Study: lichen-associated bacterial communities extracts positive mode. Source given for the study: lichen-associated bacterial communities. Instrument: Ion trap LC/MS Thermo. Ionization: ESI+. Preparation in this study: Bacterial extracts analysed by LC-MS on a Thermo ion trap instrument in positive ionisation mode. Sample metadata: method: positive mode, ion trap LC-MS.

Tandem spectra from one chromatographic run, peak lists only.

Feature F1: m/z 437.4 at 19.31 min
194.1/565; 198.5/121; 227.2/201; 266.0/111; 293.1/122; 307.1/103; 338.0/496; 339.9/118;
352.2/200; 356.0/312; 362.7/115; 380.6/159; 381.9/101; 392.3/102; 394.1/163; 396.3/182;
402.1/351; 404.2/130; 408.8/203; 409.6/202; 419.0/999; 420.3/248

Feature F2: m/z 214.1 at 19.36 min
115.9/558; 140.7/143; 155.3/48; 157.1/48; 157.8/999; 181.1/973; 182.1/260; 183.0/50;
184.0/51; 184.9/228; 195.9/69

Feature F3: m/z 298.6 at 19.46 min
127.9/280; 166.1/337; 173.3/343; 197.2/620; 212.1/235; 226.3/574; 232.0/584; 251.9/431;
253.2/520; 255.1/556; 257.1/286; 259.8/320; 265.4/249; 266.5/461; 268.6/496; 269.2/475;
270.2/999; 274.8/875; 281.1/553; 283.8/253; 293.5/424; 298.3/725

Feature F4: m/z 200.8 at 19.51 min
110.9/198; 127.9/151; 128.8/999; 146.7/213; 158.9/95; 176.8/133; 182.9/497; 193.8/53

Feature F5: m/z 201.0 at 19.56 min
101.0/42; 110.9/384; 127.7/42; 128.8/999; 146.7/201; 152.8/55; 182.9/500

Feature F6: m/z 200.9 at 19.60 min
101.1/52; 110.9/237; 127.9/64; 128.8/999; 143.0/43; 143.9/44; 146.8/219; 152.7/42;
159.3/41; 182.2/42; 183.0/368

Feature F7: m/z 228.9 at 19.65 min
82.8/54; 110.8/97; 112.7/72; 128.2/55; 128.9/475; 140.9/158; 146.8/925; 174.2/69;
193.0/183; 198.2/54; 199.9/59; 210.0/197; 210.9/999; 214.8/57; 229.2/42

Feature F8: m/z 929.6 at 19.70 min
552.0/283; 604.1/148; 645.3/236; 708.6/375; 734.8/330; 775.1/470; 780.9/127; 791.1/235;
793.2/260; 823.5/596; 841.1/187; 843.8/377; 856.2/160; 860.5/326; 865.9/345; 867.1/501;
872.2/183; 875.8/362; 886.2/160; 901.3/564; 911.0/999; 912.0/113

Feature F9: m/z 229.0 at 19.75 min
82.8/47; 100.8/44; 111.0/50; 128.9/404; 140.8/135; 146.8/589; 174.0/50; 192.9/86;
210.1/71; 210.9/999; 229.0/47

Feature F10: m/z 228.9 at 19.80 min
100.8/82; 110.8/70; 128.8/479; 140.8/97; 146.8/482; 186.3/59; 192.8/127; 200.8/67;
210.8/999; 214.8/44; 229.1/59

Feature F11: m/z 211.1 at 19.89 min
69.9/312; 85.9/295; 113.8/41; 138.0/81; 154.8/152; 183.0/999; 184.2/65; 194.1/170

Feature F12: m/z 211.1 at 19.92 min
70.0/260; 85.9/499; 138.2/75; 154.8/178; 166.0/73; 182.4/67; 183.0/999; 194.2/230;
195.2/56

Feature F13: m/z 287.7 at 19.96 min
150.8/172; 160.4/182; 166.9/322; 176.8/368; 180.8/209; 194.8/307; 203.8/203; 214.9/999;
218.4/413; 224.8/157; 241.0/287; 242.1/480; 243.0/168; 250.9/153; 256.0/210; 257.0/187;
258.8/873; 259.8/589; 263.7/204; 269.2/773; 270.0/242; 288.1/786

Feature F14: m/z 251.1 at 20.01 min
84.8/45; 86.0/999; 116.6/100; 129.1/62; 129.9/774; 150.2/47; 174.7/86; 200.7/42;
221.3/77; 233.1/41; 240.3/65; 247.7/122

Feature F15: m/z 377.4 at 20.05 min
207.8/43; 229.0/55; 233.3/53; 243.2/97; 245.1/102; 256.9/556; 258.1/121; 264.7/70;
278.9/51; 286.0/56; 287.2/51; 307.4/75; 312.3/58; 317.9/66; 333.9/62; 337.5/69;
339.8/45; 347.6/42; 358.2/87; 359.2/119; 360.1/999; 368.8/135

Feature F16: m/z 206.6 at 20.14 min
106.8/112; 121.0/102; 128.5/170; 147.1/35; 159.4/139; 164.1/103; 164.9/329; 165.6/205;
178.3/86; 179.2/431; 183.8/120; 188.0/236; 189.0/622; 190.8/68; 192.0/451; 197.4/25;
206.2/999

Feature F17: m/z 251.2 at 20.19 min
86.0/999; 86.7/42; 115.0/46; 116.1/97; 116.9/303; 129.8/625; 130.7/69; 135.0/47;
174.8/295; 180.1/54; 193.1/81; 208.8/53; 233.1/252; 251.3/72

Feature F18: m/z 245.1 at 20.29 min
70.1/161; 120.1/981; 131.0/47; 199.9/41; 216.4/41; 217.1/999; 228.1/46

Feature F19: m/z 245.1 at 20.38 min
69.9/195; 102.9/88; 120.0/410; 131.0/58; 156.2/54; 172.1/91; 179.0/45; 188.5/58;
199.9/115; 215.1/65; 217.0/999; 227.3/65

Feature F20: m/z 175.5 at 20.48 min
60.3/124; 72.0/174; 88.2/280; 93.0/514; 95.0/827; 105.1/191; 106.8/764; 113.0/95;
119.1/523; 143.1/196; 145.2/186; 147.0/999; 148.1/694; 157.1/941; 157.9/989; 159.9/537;
160.8/358; 163.2/439; 166.0/720; 169.4/138; 172.0/374

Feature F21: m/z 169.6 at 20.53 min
65.1/113; 70.0/281; 71.9/180; 81.1/135; 91.7/602; 109.1/930; 110.2/126; 111.9/229;
113.9/142; 123.1/120; 123.9/223; 125.1/388; 127.8/254; 129.2/557; 141.2/999; 144.1/163;
145.3/473; 146.6/297; 150.9/568; 155.1/418; 158.0/319; 165.4/430

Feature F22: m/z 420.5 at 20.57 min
212.9/74; 219.0/54; 227.8/175; 239.1/67; 283.1/71; 305.9/66; 316.2/61; 319.1/101;
339.6/122; 359.1/60; 361.6/56; 368.9/205; 372.2/163; 373.9/156; 378.0/117; 388.5/113;
390.5/75; 391.2/79; 392.1/74; 401.9/999; 403.1/403; 410.5/81

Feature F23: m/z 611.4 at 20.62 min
203.3/503; 341.4/735; 379.1/229; 436.7/513; 479.0/123; 492.3/373; 525.7/246; 542.9/260;
547.3/493; 553.6/310; 558.3/163; 559.4/71; 564.9/999; 582.9/43; 591.0/83; 592.7/207;
593.3/897; 595.0/313

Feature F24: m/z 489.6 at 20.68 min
285.8/178; 306.7/85; 316.2/101; 324.4/158; 335.0/93; 341.8/101; 401.8/79; 406.7/125;
416.1/73; 418.2/999; 419.7/355; 427.9/559; 432.1/259; 437.0/139; 440.6/193; 443.8/96;
445.2/86; 453.1/197; 458.0/223; 462.1/80; 470.8/491; 472.2/119

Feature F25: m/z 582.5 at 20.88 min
214.1/428; 322.8/388; 342.9/398; 387.8/575; 392.9/579; 399.1/722; 420.4/322; 450.5/619;
463.1/999; 468.4/712; 486.4/459; 508.2/534; 514.2/996; 523.1/304; 539.4/396; 544.9/350;
546.5/644; 555.0/408; 561.8/348; 563.2/481; 564.3/289; 580.9/459

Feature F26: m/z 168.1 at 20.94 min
57.1/245; 99.9/315; 105.0/125; 106.9/600; 108.2/65; 110.6/298; 122.1/179; 127.0/175;
139.1/929; 140.1/146; 141.4/223; 143.4/444; 144.0/280; 148.9/441; 150.0/999; 151.1/50;
157.5/238

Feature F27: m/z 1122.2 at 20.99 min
655.8/70; 777.9/101; 778.8/107; 790.0/46; 870.2/119; 877.8/507; 878.5/75; 890.0/547;
989.9/999; 990.9/113; 991.7/63

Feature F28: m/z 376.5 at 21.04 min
229.1/706; 242.9/291; 244.0/732; 260.0/287; 264.0/623; 279.2/488; 289.0/414; 299.2/384;
306.2/315; 318.9/647; 330.0/999; 331.1/314; 333.1/638; 346.1/844; 348.0/776; 348.8/445;
351.0/384; 351.6/512; 353.4/270; 357.8/890; 359.1/501; 360.4/496

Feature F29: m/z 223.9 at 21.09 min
107.3/156; 112.9/199; 120.8/624; 137.9/107; 149.1/193; 153.1/176; 160.2/109; 161.1/88;
162.1/194; 162.8/99; 164.8/999; 174.1/145; 176.6/79; 178.2/145; 181.1/271; 189.0/147;
194.6/100; 196.0/99; 200.6/189; 206.1/255; 213.7/190; 224.0/283

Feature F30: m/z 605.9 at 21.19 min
297.9/89; 365.4/99; 366.8/71; 387.1/61; 389.1/175; 389.9/275; 398.1/65; 436.4/117;
448.0/95; 449.4/63; 473.0/821; 489.2/142; 534.4/124; 561.7/156; 569.2/61; 574.5/150;
575.9/218; 578.0/352; 584.3/999; 587.3/315; 588.4/291

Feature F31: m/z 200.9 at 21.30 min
110.8/132; 128.2/165; 128.8/999; 146.7/191; 152.9/40; 183.0/333

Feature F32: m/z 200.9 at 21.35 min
110.9/168; 128.1/77; 128.8/999; 146.7/251; 152.9/44; 164.9/42; 182.9/317

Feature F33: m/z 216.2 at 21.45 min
85.9/121; 102.1/101; 114.4/319; 138.2/237; 140.7/102; 141.6/170; 142.8/154; 157.0/241;
158.0/156; 158.9/216; 160.0/802; 168.6/290; 174.9/245; 186.8/224; 187.7/686; 188.8/999;
190.8/298; 192.6/234; 195.4/183; 197.2/162; 199.1/262; 200.1/124

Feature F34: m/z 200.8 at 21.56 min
110.9/101; 127.9/53; 128.8/999; 146.8/230; 153.0/46; 182.9/329; 200.7/44

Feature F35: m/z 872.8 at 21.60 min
370.9/576; 420.4/509; 597.2/494; 637.2/188; 675.0/190; 678.7/193; 700.3/250; 741.0/155;
761.1/377; 769.2/173; 779.6/483; 794.1/228; 809.9/263; 811.2/435; 814.0/499; 817.6/250;
822.1/132; 831.5/180; 835.9/601; 840.3/138; 853.9/999; 858.0/281

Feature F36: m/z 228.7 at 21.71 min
128.8/530; 140.8/57; 146.7/752; 170.9/76; 187.1/54; 192.4/53; 204.3/110; 210.1/472;
210.9/999; 229.0/84

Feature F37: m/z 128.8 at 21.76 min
82.0/74; 82.8/47; 100.6/116; 110.4/384; 111.1/999; 128.8/138

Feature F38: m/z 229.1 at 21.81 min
82.8/45; 100.9/42; 110.9/63; 128.9/497; 141.0/191; 146.8/605; 186.9/59; 193.0/158;
205.1/49; 209.8/125; 210.9/999; 229.1/65

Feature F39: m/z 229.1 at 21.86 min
111.1/72; 128.2/82; 128.8/412; 140.8/135; 146.7/529; 193.0/285; 200.9/70; 210.0/63;
210.9/999; 229.2/70

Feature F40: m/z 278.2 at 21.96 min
136.3/736; 148.2/510; 158.2/226; 171.0/196; 181.4/449; 183.1/367; 189.9/498; 192.0/248;
202.3/178; 218.0/248; 221.1/226; 231.5/749; 236.1/488; 237.4/431; 239.4/323; 241.9/347;
246.1/223; 249.8/843; 251.2/340; 254.8/279; 260.3/999; 278.6/628

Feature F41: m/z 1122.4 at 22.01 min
646.6/48; 666.9/163; 766.2/275; 778.1/385; 790.2/72; 848.1/102; 878.0/557; 879.2/192;
889.8/260; 898.3/84; 990.0/999; 991.0/88

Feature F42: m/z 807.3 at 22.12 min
263.9/385; 363.8/731; 460.3/298; 501.0/215; 577.0/367; 602.9/373; 605.1/939; 651.4/506;
659.0/258; 672.6/999; 673.7/332; 675.5/552; 706.0/232; 719.9/313; 747.9/243; 763.1/762;
764.6/344; 772.4/395; 774.5/658; 775.6/455; 780.1/249; 789.8/394

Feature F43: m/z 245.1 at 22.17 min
70.0/207; 120.1/999; 199.9/129; 217.1/613; 228.1/66

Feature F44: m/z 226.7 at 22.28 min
85.7/190; 96.0/69; 97.1/61; 100.2/361; 113.9/71; 151.9/81; 154.9/102; 156.7/74;
158.9/215; 163.9/66; 166.0/73; 168.7/117; 171.9/58; 178.9/46; 181.9/90; 198.2/198;
199.2/260; 208.1/414; 209.1/999; 220.6/154

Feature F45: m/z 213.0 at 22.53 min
71.9/90; 86.0/56; 140.1/122; 168.0/690; 184.9/999

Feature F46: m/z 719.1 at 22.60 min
274.8/435; 376.3/350; 418.8/358; 426.9/811; 444.2/468; 456.4/472; 502.2/767; 558.9/253;
575.6/278; 577.9/409; 586.4/258; 592.9/323; 613.2/799; 617.3/859; 636.9/351; 640.9/345;
652.7/999; 661.1/376; 672.9/532; 686.3/502; 691.2/291; 701.1/705

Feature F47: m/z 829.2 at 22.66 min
331.9/245; 359.1/373; 509.9/366; 542.2/644; 565.6/206; 584.1/299; 590.6/296; 598.0/351;
615.9/999; 630.5/543; 637.6/425; 649.4/320; 650.6/224; 668.0/294; 682.2/302; 730.3/778;
756.5/270; 764.2/301; 785.0/476; 789.6/396; 810.2/383; 811.5/335

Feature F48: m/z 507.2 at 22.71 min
162.6/156; 229.5/105; 308.1/265; 315.0/102; 345.1/774; 347.9/183; 358.1/192; 363.9/272;
367.3/125; 381.0/99; 394.8/123; 398.1/132; 431.0/94; 436.0/130; 452.0/95; 462.1/198;
463.4/260; 476.2/179; 485.8/80; 489.1/999; 490.1/130; 507.2/274

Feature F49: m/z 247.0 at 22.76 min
121.1/999; 134.1/269; 147.1/228; 174.0/361; 183.0/300; 189.3/425; 200.8/604; 201.8/498;
205.3/378; 218.1/354; 219.2/444; 222.3/190; 224.8/184; 228.0/448; 228.9/888; 229.9/217;
231.0/396; 233.3/174; 236.9/187; 240.6/207; 243.3/291; 247.2/460

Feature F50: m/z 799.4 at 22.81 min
514.1/447; 523.4/859; 580.4/500; 587.0/279; 608.8/325; 617.3/342; 644.2/999; 652.8/420;
663.9/857; 666.1/419; 673.4/785; 680.2/257; 687.3/357; 708.8/252; 711.0/678; 728.0/466;
755.2/310; 762.3/369; 772.4/468; 781.0/646; 781.7/591; 782.4/356

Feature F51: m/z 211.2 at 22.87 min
69.9/86; 86.1/79; 97.9/14; 100.9/9; 127.0/40; 127.9/11; 128.9/20; 138.0/14;
155.1/23; 166.1/10; 175.1/17; 182.4/213; 183.2/81; 184.3/13; 191.6/12; 192.3/33;
193.1/82; 194.0/51; 211.2/999

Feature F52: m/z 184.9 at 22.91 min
68.9/412; 70.9/105; 79.1/100; 81.1/278; 86.9/198; 98.9/999; 121.0/86; 139.4/106;
140.1/49; 150.0/57; 165.9/47; 166.9/139

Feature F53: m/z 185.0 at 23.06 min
57.1/55; 68.9/717; 70.9/91; 80.9/390; 86.8/203; 98.3/158; 98.9/999; 116.4/74;
139.7/62

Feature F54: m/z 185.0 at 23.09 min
68.9/447; 70.9/213; 79.0/44; 81.0/402; 86.9/205; 98.2/110; 98.9/999; 115.6/53;
139.6/154

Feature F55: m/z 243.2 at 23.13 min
172.1/880; 173.1/47; 174.1/103; 190.0/90; 194.5/42; 199.3/64; 199.9/735; 201.0/94;
216.1/999; 217.0/99; 218.0/82; 243.1/331

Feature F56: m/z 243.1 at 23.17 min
172.1/959; 173.2/136; 174.2/92; 189.9/188; 200.0/921; 200.9/126; 212.9/106; 216.1/999;
217.0/70; 217.9/198; 243.1/467

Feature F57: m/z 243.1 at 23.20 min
172.1/861; 173.0/103; 174.0/73; 186.8/49; 190.1/100; 199.9/999; 201.0/120; 216.0/950;
217.2/118; 217.9/88; 218.8/42; 243.4/635

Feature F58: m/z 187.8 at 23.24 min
70.0/420; 71.0/171; 88.8/166; 113.9/178; 114.8/332; 116.0/220; 128.9/606; 130.9/331;
142.4/197; 143.9/150; 145.9/543; 146.9/229; 151.0/123; 154.9/230; 159.1/591; 160.0/396;
163.7/992; 164.8/176; 169.9/268; 172.7/999; 181.5/761; 188.1/440

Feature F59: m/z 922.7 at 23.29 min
342.9/304; 459.6/472; 530.2/380; 547.2/220; 703.2/265; 759.0/906; 785.2/571; 789.1/306;
806.2/328; 817.6/775; 828.5/413; 841.9/721; 843.0/631; 865.0/806; 875.9/503; 877.0/480;
880.9/892; 889.9/403; 893.0/253; 901.3/367; 904.0/922; 905.0/999

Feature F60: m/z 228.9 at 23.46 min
127.9/63; 128.8/403; 140.7/124; 146.8/620; 184.1/166; 186.0/90; 192.9/63; 196.3/54;
200.1/69; 209.9/84; 210.9/999; 229.2/63

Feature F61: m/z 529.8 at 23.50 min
203.9/303; 291.6/314; 299.9/209; 323.4/329; 359.2/496; 369.6/302; 378.5/296; 395.9/186;
397.9/333; 409.0/677; 437.3/420; 458.2/387; 469.9/379; 484.0/199; 487.9/350; 494.1/299;
497.9/716; 501.7/741; 506.8/187; 511.0/999; 512.3/485; 520.3/436

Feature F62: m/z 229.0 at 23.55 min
110.7/47; 128.8/436; 140.9/99; 146.9/420; 182.6/77; 184.0/44; 192.9/117; 200.0/51;
205.2/57; 210.9/999

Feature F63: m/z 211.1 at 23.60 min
70.0/305; 86.0/502; 96.1/41; 126.8/113; 128.6/52; 137.0/49; 138.0/84; 147.0/46;
154.9/199; 167.2/53; 168.9/41; 169.9/52; 182.1/112; 183.0/999; 193.0/293; 194.0/193;
211.0/150
